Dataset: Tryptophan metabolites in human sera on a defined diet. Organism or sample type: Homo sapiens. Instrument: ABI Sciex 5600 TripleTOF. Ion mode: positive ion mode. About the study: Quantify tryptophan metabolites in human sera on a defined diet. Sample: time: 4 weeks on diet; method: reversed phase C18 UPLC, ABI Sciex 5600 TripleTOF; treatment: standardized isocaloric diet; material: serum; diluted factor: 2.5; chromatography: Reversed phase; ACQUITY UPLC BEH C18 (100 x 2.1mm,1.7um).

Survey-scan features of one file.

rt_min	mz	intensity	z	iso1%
17.40	304.296	2.9e3	1	25
17.40	283.797	1.2e3	1	21
17.48	282.310	3.3e5	-	-
17.48	283.313	1.2e5	1	10
17.48	265.281	1.1e4	1	22
17.48	247.269	4.3e3	1	18
17.48	281.422	3.8e3	-	-
17.48	329.284	1.1e3	-	-
17.56	269.256	3.9e3	-	-
17.56	255.261	1.6e3	-	-
17.56	237.247	1.6e3	1	16
17.79	282.310	1.3e5	-	-
17.83	281.422	1.9e3	-	-
17.83	304.295	1.6e3	1	23
17.83	283.796	8.2e2	-	-
17.86	283.313	5.3e4	1	10
17.86	265.282	5.4e3	1	25
17.86	247.268	2.0e3	-	-
17.90	60.048	1.2e3	-	-
17.98	305.282	6.6e3	-	-
17.98	287.269	8.1e2	-	-
18.02	358.685	7.8e2	-	-
18.21	343.326	1.4e4	2	50
18.21	308.328	1.2e3	1	24
18.40	270.308	1.6e3	1	21
18.44	281.279	1.1e4	1	22
18.44	263.266	9.9e3	1	19
18.44	245.253	2.0e3	1	19
18.55	344.329	1.9e3	-	-
18.59	282.310	1.9e3	1	25
18.59	331.300	1.3e3	1	22
18.59	184.092	1.1e3	1	11
18.67	308.329	1.2e3	1	28
18.94	369.394	5.3e3	-	-
18.94	342.317	4.1e3	2	52
18.94	399.815	2.7e3	-	-
18.94	413.315	2.7e3	1	25
18.94	370.397	2.5e3	-	-
18.94	357.343	1.6e3	2	49
18.94	391.329	1.5e3	1	40
18.94	412.825	1.2e3	1	41
18.94	398.808	1.1e3	-	-
18.94	478.384	1.1e3	1	23
18.94	384.370	1.1e3	1	13
18.94	371.306	9.3e2	-	-
18.94	371.359	8.2e2	2	32
19.05	228.219	8.3e3	1	15
19.09	408.355	9.2e3	1	29
19.09	226.204	6.6e3	1	17
19.09	209.175	2.5e3	1	13
19.09	244.217	1.4e3	1	18
19.09	211.191	1.4e3	1	16
19.09	250.204	1.3e3	1	21
19.09	208.191	1.3e3	-	-
19.09	191.162	1.3e3	-	-
19.09	173.149	1.3e3	1	19
19.09	193.178	9.5e2	1	16
19.09	198.205	9.4e2	1	19
19.09	221.198	8.7e2	-	-
19.09	362.344	8.0e2	1	27
